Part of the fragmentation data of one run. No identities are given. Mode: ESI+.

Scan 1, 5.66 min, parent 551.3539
#Peak m/z	Relative intensity
123.1391	0.22
127.1666	0.14
195.1516	0.14
215.1917	0.29
269.2163	0.17
285.3378	0.16
325.3458	0.17
343.3488	0.17
345.3246	0.17
359.4186	0.14
403.3273	0.23
405.4420	0.16
419.5024	0.19
421.4865	0.16
423.4373	0.23
439.4713	0.20
456.8856	0.15
457.5255	0.21
475.3400	0.51
477.4221	0.40
491.4676	0.18
493.4682	1.00
495.4092	0.39
517.4861	0.16
518.8248	0.17
519.4795	0.43
523.8342	0.30
533.5006	0.93

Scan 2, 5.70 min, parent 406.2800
#Peak m/z	Relative intensity
97.0624	0.08
115.1291	0.09
123.1233	0.13
125.1693	0.10
139.1595	0.06
140.1092	0.06
141.0861	0.08
143.1906	0.05
157.1080	0.08
167.1421	0.06
183.2210	0.05
211.1631	0.05
220.2030	0.09
276.3362	0.06
292.3210	0.06
293.3290	0.12
304.2961	1.00
318.3837	0.06
325.3156	0.10
332.3953	0.20
343.3740	0.50
348.3999	0.05
360.2968	0.13
361.2637	0.53
371.3823	0.07
374.2594	0.11
388.4401	0.56
389.3284	0.26

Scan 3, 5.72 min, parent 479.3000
#Peak m/z	Relative intensity
142.0648	0.11
143.0882	0.11
155.1691	0.10
160.1427	0.23
233.2114	0.13
293.2698	0.27
305.1819	0.20
325.2954	0.26
337.2216	0.33
339.2708	0.11
366.4442	0.13
375.3241	0.70
377.2869	0.14
382.3605	0.10
385.3358	0.31
403.2477	0.40
405.4248	0.12
415.2372	0.12
416.3734	0.14
419.4117	0.19
421.3915	0.38
432.3787	0.12
433.3610	0.15
434.4041	0.20
447.4443	0.27
460.4935	0.35
461.4170	1.00
462.3546	0.16

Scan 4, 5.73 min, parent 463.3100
#Peak m/z	Relative intensity
123.0717	0.19
157.1180	0.06
197.1307	0.06
255.1853	0.12
269.2582	0.10
292.3295	0.11
305.2712	0.10
327.2969	0.09
331.3229	0.13
366.4366	0.07
369.3942	0.20
376.4138	0.17
382.3729	0.10
387.2739	0.23
389.4756	0.16
399.3069	0.20
400.4139	0.34
403.3554	0.18
405.3558	0.94
417.4369	0.13
418.3964	0.15
427.4059	0.12
428.4111	0.08
429.4970	0.07
431.3680	0.26
433.4021	0.18
445.2971	1.00
446.3206	0.54

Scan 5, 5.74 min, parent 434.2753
#Peak m/z	Relative intensity
109.1238	0.11
111.1047	0.12
115.0722	0.10
123.1053	0.36
127.1454	0.13
137.1496	0.11
141.1590	0.14
155.1905	0.28
169.1734	0.12
334.3831	0.17
335.3726	0.30
337.2894	0.22
339.3076	0.11
346.3573	0.16
353.3835	0.32
355.3342	0.11
357.2130	0.15
359.2868	0.11
371.3316	0.59
376.4323	0.13
377.4022	0.12
389.3585	0.91
390.3501	0.21
399.3761	0.36
402.3503	0.42
404.3998	0.50
416.4024	1.00
417.4225	0.56

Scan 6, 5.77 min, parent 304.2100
#Peak m/z	Relative intensity
91.8787	0.36
97.0644	0.71
99.0810	0.35
113.0593	1.00
121.1021	0.42
132.1024	0.46
159.1012	0.52
286.1846	0.38

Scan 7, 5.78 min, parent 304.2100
#Peak m/z	Relative intensity
123.0444	0.09
126.9523	0.06
135.1112	0.06
151.0974	0.08
154.0922	0.07
159.2024	0.12
171.0769	0.10
181.1828	0.08
197.2542	0.05
204.2381	0.08
214.1548	0.04
231.2324	0.06
241.2587	0.08
244.9590	0.06
251.3167	0.09
253.2789	0.04
260.3100	0.08
269.3042	0.08
270.2244	0.08
272.3111	0.27
274.2625	0.05
286.3251	0.81
287.3226	1.00
288.1650	0.09

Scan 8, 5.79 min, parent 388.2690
#Peak m/z	Relative intensity
111.0648	0.05
113.0908	0.07
123.1668	0.09
127.1077	0.04
137.1713	0.08
157.0041	0.06
167.2080	0.08
179.1828	0.07
183.2063	0.06
207.2216	0.09
269.2956	0.06
285.3219	0.09
291.3477	0.07
307.3461	0.11
314.3618	0.12
325.3274	1.00
328.4041	0.06
342.6754	0.05
343.3694	0.25
353.3640	0.12
356.3710	0.05
370.3998	0.31
371.3620	0.55

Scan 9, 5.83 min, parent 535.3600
#Peak m/z	Relative intensity
97.0647	0.17
99.0439	0.17
123.0415	0.22
123.0802	0.29
137.0570	0.12
142.1220	0.18
165.0878	0.15
181.0830	0.21
184.1691	0.13
195.0986	0.56
211.1327	0.23
215.1282	0.13
229.1418	0.13
233.1509	0.22
253.1414	0.16
255.1194	0.44
255.1567	0.17
265.1777	0.18
271.1522	0.15
277.1765	0.31
309.2027	1.00
311.1805	0.18
313.1608	0.16
329.1559	0.15
329.1934	0.21
343.2072	0.14
371.2087	0.14
403.2323	0.15

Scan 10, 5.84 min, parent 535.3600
#Peak m/z	Relative intensity
123.1191	0.24
181.1554	0.15
211.2612	0.44
213.2213	0.21
215.2012	0.38
229.2714	0.38
251.2162	0.41
253.2435	0.16
255.2311	0.19
269.2707	0.17
271.2350	0.20
309.2901	0.33
329.3316	0.24
383.4379	0.14
387.4093	0.16
403.4336	0.24
407.4865	0.15
423.4827	0.27
425.3614	0.17
441.3587	0.34
443.4633	0.13
459.3090	0.84
461.4090	0.27
475.4698	0.20
477.3813	0.51
503.4548	1.00
517.4630	0.88
526.8438	0.23

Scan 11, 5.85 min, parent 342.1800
#Peak m/z	Relative intensity
91.0874	0.16
92.1184	0.09
113.1297	0.06
139.0207	0.05
172.1574	0.05
186.1942	0.05
206.8645	0.05
213.1196	0.06
220.1859	0.09
233.0662	0.05
236.2439	0.08
239.2632	0.05
240.2785	0.06
258.2268	0.08
265.2915	0.16
268.2619	0.05
269.2579	0.06
279.2704	0.35
283.3517	0.05
285.3284	0.05
297.2965	0.91
306.3608	0.11
307.3012	0.27
310.1912	0.22
311.2535	0.08
324.3255	0.73
325.3274	1.00
327.3741	0.08

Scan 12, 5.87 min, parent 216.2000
#Peak m/z	Relative intensity
181.2079	0.27
188.2296	0.15
189.1729	0.26
198.2244	1.00
199.1851	0.73
201.2523	0.04

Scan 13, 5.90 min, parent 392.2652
#Peak m/z	Relative intensity
97.1111	0.16
113.1262	0.27
123.0643	0.17
137.1661	0.06
139.1351	0.07
141.0965	0.05
169.1967	0.07
171.0408	0.15
195.1611	0.05
280.3062	0.06
290.3300	0.10
292.3131	0.33
293.3212	0.30
295.3128	0.25
311.3338	0.07
313.3117	0.08
320.3667	0.05
328.7083	0.15
329.3421	1.00
332.3217	0.06
334.3899	0.09
335.4021	0.06
347.3838	0.10
357.3046	0.17
360.3778	0.09
373.4313	0.25
374.3868	0.89
375.2673	0.20

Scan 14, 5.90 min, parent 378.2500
#Peak m/z	Relative intensity
140.1432	0.06
239.1982	0.05
262.1179	0.05
277.1542	0.04
292.2019	0.51
332.2338	0.04
360.2274	1.00

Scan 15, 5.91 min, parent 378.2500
#Peak m/z	Relative intensity
123.1196	0.10
139.1219	0.05
140.1693	0.04
262.2330	0.04
292.2912	0.95
292.9692	0.12
315.2664	0.08
342.1745	0.05
343.3204	0.09
360.4214	1.00
361.3445	0.75

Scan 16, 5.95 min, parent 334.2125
#Peak m/z	Relative intensity
101.1245	0.06
111.0226	0.05
113.1043	0.05
169.1651	0.07
187.1785	0.12
251.1935	0.22
260.1864	0.11
271.3056	0.04
289.2272	0.10
292.2330	0.07
293.2608	0.06
316.2877	1.00
317.2981	0.10

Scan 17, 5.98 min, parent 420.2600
#Peak m/z	Relative intensity
111.0566	0.05
113.1158	0.05
115.1502	0.05
257.2453	0.08
292.3383	0.04
320.3623	0.07
321.3668	0.06
323.3233	0.07
332.3661	0.04
339.3738	0.10
341.3351	0.09
357.3849	0.19
360.4291	0.05
362.4428	0.18
374.4171	0.26
375.4042	1.00
376.4143	0.08
388.3848	0.08
401.4219	0.07
402.3950	0.68
403.4778	0.32

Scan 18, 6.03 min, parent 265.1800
#Peak m/z	Relative intensity
111.0966	0.06
119.0997	0.15
123.0824	0.08
129.0899	0.15
149.1462	0.14
153.1654	0.05
187.2098	0.04
191.1885	0.05
195.2182	0.16
205.2483	0.12
207.2279	0.09
219.2577	0.16
223.1149	0.10
232.2871	0.06
233.2613	0.55
247.3012	1.00

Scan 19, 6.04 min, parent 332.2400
#Peak m/z	Relative intensity
109.1049	0.04
113.1467	0.40
123.1275	0.14
127.1015	0.04
151.1681	0.33
169.1411	1.00
232.1992	0.05
268.7084	0.06
276.0925	0.04
286.6862	0.04
288.2458	0.04
297.2794	0.09
300.3438	0.05
314.3816	0.59
315.3590	0.28

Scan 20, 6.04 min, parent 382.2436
#Peak m/z	Relative intensity
123.1225	0.04
319.3559	0.05
337.3756	1.00
346.3301	0.04
347.4237	0.05
350.4000	0.09
364.3394	0.62
365.3118	0.12

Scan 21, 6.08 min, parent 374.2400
#Peak m/z	Relative intensity
113.0699	0.07
123.0255	0.13
127.1296	0.06
137.0955	0.06
153.0783	0.06
169.1875	0.07
181.1458	0.06
193.2380	0.05
195.2127	0.05
207.2051	0.05
253.2821	0.06
269.2544	0.07
272.2177	0.06
273.2480	0.06
289.3356	0.07
290.2649	0.13
291.2890	0.50
293.2996	0.10
297.3238	0.10
300.2924	0.11
311.2473	1.00
314.3488	0.09
318.2318	0.08
329.3047	0.58
339.3029	0.17
342.3294	0.12
356.3788	0.55
357.3189	0.82

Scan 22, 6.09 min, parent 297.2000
#Peak m/z	Relative intensity
102.1220	0.07
122.8935	0.05
140.1709	0.05
151.1118	0.05
165.2050	0.05
169.1950	0.06
179.1944	0.07
181.2143	0.05
184.9057	0.05
196.1532	0.63
219.1953	0.11
227.2517	0.06
237.2057	0.31
238.2779	0.05
261.2718	0.16
265.2539	0.79
269.2758	0.06
279.2780	1.00
280.1356	0.12

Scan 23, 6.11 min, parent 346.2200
#Peak m/z	Relative intensity
99.0826	0.10
113.1301	0.14
115.0425	0.05
123.0482	0.11
125.1368	0.09
139.1727	0.06
156.9093	0.07
165.1830	0.06
171.2041	0.04
195.2498	0.05
213.2368	0.05
232.2802	0.04
263.3176	0.06
265.3243	0.11
273.3027	0.04
283.2296	0.40
283.8333	0.08
286.3192	0.04
301.3532	1.00
310.3869	0.07
311.2784	0.18
312.3807	0.05
328.3242	0.64
329.3125	0.79
330.1775	0.04

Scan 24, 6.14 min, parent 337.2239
#Peak m/z	Relative intensity
226.2028	0.05
254.1742	0.06
293.3126	0.26
320.3461	0.29
321.3549	1.00
323.2711	0.08

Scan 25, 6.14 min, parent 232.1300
#Peak m/z	Relative intensity
132.0033	0.05
135.0883	0.07
176.0237	0.25
176.7903	0.07
186.1805	0.05
187.2237	0.10
188.2152	0.12
189.2170	0.14
190.2301	0.13
204.2412	0.18
214.1753	0.64
215.2425	1.00

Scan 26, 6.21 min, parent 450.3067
#Peak m/z	Relative intensity
95.1319	0.05
99.0986	0.07
125.1356	0.08
181.2322	0.10
292.3069	0.08
318.3049	0.05
334.3632	0.05
335.3855	0.15
349.2821	0.06
353.4388	0.07
363.3908	0.07
369.3402	0.22
372.3654	0.06
374.4490	0.05
376.3424	0.05
386.7486	0.20
387.4272	0.51
390.2874	0.11
391.3752	0.22
392.3875	1.00
399.4373	0.07
403.8190	0.06
405.3398	0.32
415.3885	0.12
418.4398	0.11
431.4184	0.09
432.4586	0.57
433.4235	0.14

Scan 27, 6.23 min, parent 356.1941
#Peak m/z	Relative intensity
138.1033	0.07
155.1162	0.06
156.1680	0.07
169.0560	0.05
171.0874	0.05
199.8106	0.06
211.2354	0.05
253.3000	0.06
254.2412	0.06
256.2578	0.04
265.3313	0.05
282.3466	0.07
293.3093	0.32
295.3514	0.05
296.2931	0.11
297.3023	0.13
299.2938	0.06
300.2837	0.23
310.3636	0.07
311.2440	0.36
320.3640	0.11
321.3251	0.19
324.2419	0.17
326.3172	0.06
337.3907	0.21
338.3083	1.00
339.2692	0.91
340.3402	0.06

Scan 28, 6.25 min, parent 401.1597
#Peak m/z	Relative intensity
119.0981	0.08
265.1716	1.00
265.7808	0.12
356.3364	0.07
383.3069	0.80
384.0382	0.08

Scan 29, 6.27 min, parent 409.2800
#Peak m/z	Relative intensity
293.3103	0.28
332.4095	0.12
333.4016	0.08
336.3632	0.09
360.4117	0.07
361.3777	0.06
364.4028	0.07
392.4020	1.00
393.1530	0.08

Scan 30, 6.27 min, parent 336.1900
#Peak m/z	Relative intensity
136.1756	0.05
252.2415	0.58
253.0076	0.08
308.3730	0.20
318.3143	1.00
318.9944	0.15

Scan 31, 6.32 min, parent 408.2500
#Peak m/z	Relative intensity
143.1686	0.04
292.3286	1.00
292.9871	0.14
332.3767	0.27
360.3919	0.14
361.3734	0.06
362.3900	0.06
363.3630	0.05
390.3822	0.08
391.3506	0.04

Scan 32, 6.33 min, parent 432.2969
#Peak m/z	Relative intensity
111.0651	0.06
113.1078	0.04
123.0857	0.11
141.0661	0.05
181.2299	0.04
211.1668	0.04
281.2848	0.06
295.1826	0.04
329.3722	0.08
351.2744	0.11
358.3886	0.05
359.3133	0.05
368.7079	0.05
369.3441	0.35
372.4037	0.09
374.4301	0.05
387.3171	1.00
388.0215	0.10
397.3258	0.13
400.4316	0.06
414.4117	0.41
415.3802	0.43

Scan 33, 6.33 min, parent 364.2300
#Peak m/z	Relative intensity
140.1433	0.11
224.1867	0.07
280.1651	0.05
292.2014	0.05
346.2488	1.00

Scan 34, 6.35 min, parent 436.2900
#Peak m/z	Relative intensity
99.0732	0.05
113.1327	0.05
123.0968	0.08
292.3087	0.07
334.3372	0.06
335.3075	0.04
348.3263	0.04
354.4125	0.04
362.3368	0.05
372.3313	0.10
373.3060	0.64
376.3599	0.04
378.4070	0.16
390.4121	0.08
391.3408	1.00
392.4290	0.07
400.3574	0.05
401.3703	0.06
404.3811	0.11
418.3539	0.88
419.3924	0.30

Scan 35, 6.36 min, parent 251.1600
#Peak m/z	Relative intensity
113.0209	0.04
123.1505	0.43
129.0566	0.07
149.1146	0.09
150.1255	0.07
175.2178	0.06
193.1266	0.12
195.1636	0.08
205.2153	0.12
215.2635	0.16
223.2715	0.08
233.2744	1.00
234.2773	0.07

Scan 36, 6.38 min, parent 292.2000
#Peak m/z	Relative intensity
119.0808	0.05
122.1310	0.06
135.1325	0.09
139.9958	0.05
155.9124	0.04
175.1318	0.05
187.2317	0.11
195.1833	0.05
207.2228	0.04
209.2599	1.00
209.9994	0.17
218.2572	0.28
231.2932	0.09
236.2890	0.11
245.1476	0.04
246.2479	0.13
273.2821	0.34
275.3175	0.41

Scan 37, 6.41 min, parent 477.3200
#Peak m/z	Relative intensity
348.9111	0.05
378.4496	0.08
392.7879	0.06
413.3455	0.44
414.4271	0.04
419.5052	0.16
430.4875	0.10
432.4574	0.06
436.8666	0.13
445.4239	0.69
447.3996	1.00
459.4858	0.25
460.3757	0.07

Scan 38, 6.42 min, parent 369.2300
#Peak m/z	Relative intensity
105.1317	0.06
123.0950	0.07
137.0443	0.07
179.1721	0.07
193.1371	0.05
197.2399	0.09
223.1794	0.06
233.2862	0.06
235.2620	0.11
237.2238	0.17
239.2862	0.10
251.2759	0.09
253.2422	0.10
267.2889	0.05
281.2105	0.05
285.1901	0.06
291.2826	0.06
293.3193	0.13
295.2940	0.27
305.3690	0.09
309.3116	0.27
311.2897	0.21
323.3269	0.12
327.2553	0.05
337.2481	0.41
341.4207	0.05
351.3985	1.00
352.3557	0.41

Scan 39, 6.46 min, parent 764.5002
#Peak m/z	Relative intensity
199.2094	0.24
331.2816	0.11
375.3203	0.05
577.5050	0.07
595.4595	0.08
665.5519	0.11
683.5825	1.00

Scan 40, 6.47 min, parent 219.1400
#Peak m/z	Relative intensity
149.0726	0.07
159.1482	0.05
161.2121	0.11
163.0372	0.04
173.1401	0.15
175.2215	0.07
177.1541	0.08
191.0888	0.12
201.2087	1.00

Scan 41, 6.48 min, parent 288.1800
#Peak m/z	Relative intensity
74.0765	0.49
100.1255	0.14
111.1466	0.05
141.1811	0.04
156.0952	0.80
217.1819	0.05
218.2374	0.04
225.2573	0.21
229.1288	0.09
230.0455	0.08
231.1931	0.08
243.2969	0.55
245.2152	0.05
246.2969	0.04
256.3235	0.08
258.3104	0.06
260.2648	0.04
269.2342	0.20
270.3325	0.58
271.2575	1.00
271.9594	0.08

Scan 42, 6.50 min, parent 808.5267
#Peak m/z	Relative intensity
199.1465	0.24
331.3329	0.12
375.2803	0.05
621.6395	0.07
639.4705	0.05
709.6592	0.10
727.6250	1.00

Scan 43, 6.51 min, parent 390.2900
#Peak m/z	Relative intensity
97.0900	0.07
99.1080	0.14
111.0718	0.08
123.0836	0.24
125.1045	0.10
139.0359	0.08
141.1302	0.07
151.1246	0.11
157.1702	0.11
169.1458	0.58
177.1465	0.09
209.2130	0.24
227.1967	0.07
251.2907	0.08
269.1920	0.07
277.2044	0.16
289.3467	0.07
292.2612	0.07
306.2787	0.11
318.2749	0.06
327.3155	0.33
330.2990	0.08
332.3324	0.07
334.2454	0.07
345.2933	0.26
362.3757	0.06
372.3411	1.00
373.2779	0.30

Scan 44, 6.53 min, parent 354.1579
#Peak m/z	Relative intensity
140.1447	0.04
164.1279	0.07
222.2065	0.12
241.2651	0.05
256.3222	0.05
281.3009	0.05
291.2032	0.10
293.3307	0.05
294.3589	0.05
296.2656	0.22
309.3195	0.20
318.3339	0.09
322.2921	0.09
335.3845	0.09
336.3467	1.00
337.3229	0.22
339.3863	0.04

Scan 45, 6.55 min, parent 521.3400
#Peak m/z	Relative intensity
123.1027	0.21
137.1630	0.08
157.1105	0.12
174.2007	0.11
181.0816	0.39
196.1392	0.17
215.0590	0.79
255.2631	0.10
295.3085	0.11
339.2628	0.16
348.3093	0.10
393.4158	0.08
401.1981	0.08
409.3504	0.27
411.3836	0.10
427.2859	0.25
444.4716	0.08
445.3713	1.00
447.4340	0.08
458.3977	0.23
461.3958	0.20
463.4087	0.93
476.5285	0.10
489.3258	0.43
491.4291	0.09
502.6934	0.09
503.4371	0.67
504.4977	0.18

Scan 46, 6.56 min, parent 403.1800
#Peak m/z	Relative intensity
121.1104	0.07
138.1230	0.08
153.1831	0.04
265.1817	0.28
266.2019	0.41
267.2269	0.35
271.2885	0.05
283.2413	0.20
300.3002	0.08
301.2431	0.06
315.3541	0.07
318.3002	0.07
329.3397	0.10
339.2959	0.08
340.4162	0.08
343.2982	0.08
345.3202	0.10
346.3080	0.05
347.2785	0.06
357.2986	0.29
358.2710	0.49
367.4106	0.09
371.3535	0.13
383.6627	0.05
384.2960	0.40
385.3005	1.00
386.3121	0.20

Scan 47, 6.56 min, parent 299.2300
#Peak m/z	Relative intensity
183.2079	0.07
187.2201	0.07
198.1928	0.22
199.2006	0.06
201.1463	0.06
225.2138	0.13
227.2204	0.05
243.2604	0.10
252.3168	0.04
253.2896	0.19
255.2841	0.10
257.3241	0.05
263.3254	0.12
264.3003	0.05
267.3120	0.38
271.2515	0.07
281.3266	1.00
282.3285	0.14

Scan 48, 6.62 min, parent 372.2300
#Peak m/z	Relative intensity
270.3022	0.05
288.2668	1.00
289.2927	0.12
298.2846	0.05
309.3028	0.28
326.2995	0.13
327.3394	0.93
337.2779	0.05
340.3114	0.04
354.2974	0.63
355.2873	0.83
356.2295	0.04

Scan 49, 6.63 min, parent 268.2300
#Peak m/z	Relative intensity
114.0913	0.07
120.0527	0.05
124.1200	0.07
166.1220	0.07
178.0861	0.05
179.0898	0.15
180.1742	0.05
193.1585	0.07
194.1173	1.00
195.1378	0.28
208.1689	0.06
212.1277	0.07
222.1846	0.18
226.1800	0.09
250.1796	0.70

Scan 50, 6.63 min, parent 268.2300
#Peak m/z	Relative intensity
194.2404	0.50
208.2232	0.87
208.9317	0.10
226.1930	0.40
237.2351	0.05
250.2580	1.00
251.1938	0.21

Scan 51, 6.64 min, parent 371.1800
#Peak m/z	Relative intensity
255.1204	0.05
326.1628	1.00
354.1579	0.14

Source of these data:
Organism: Homo sapiens
Mass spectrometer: LTQ Orbitrap Velos
Treatment: mock infection
Material: primary human airway epithelial cells
Method: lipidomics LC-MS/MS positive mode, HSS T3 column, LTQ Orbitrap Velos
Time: 48 h
Project: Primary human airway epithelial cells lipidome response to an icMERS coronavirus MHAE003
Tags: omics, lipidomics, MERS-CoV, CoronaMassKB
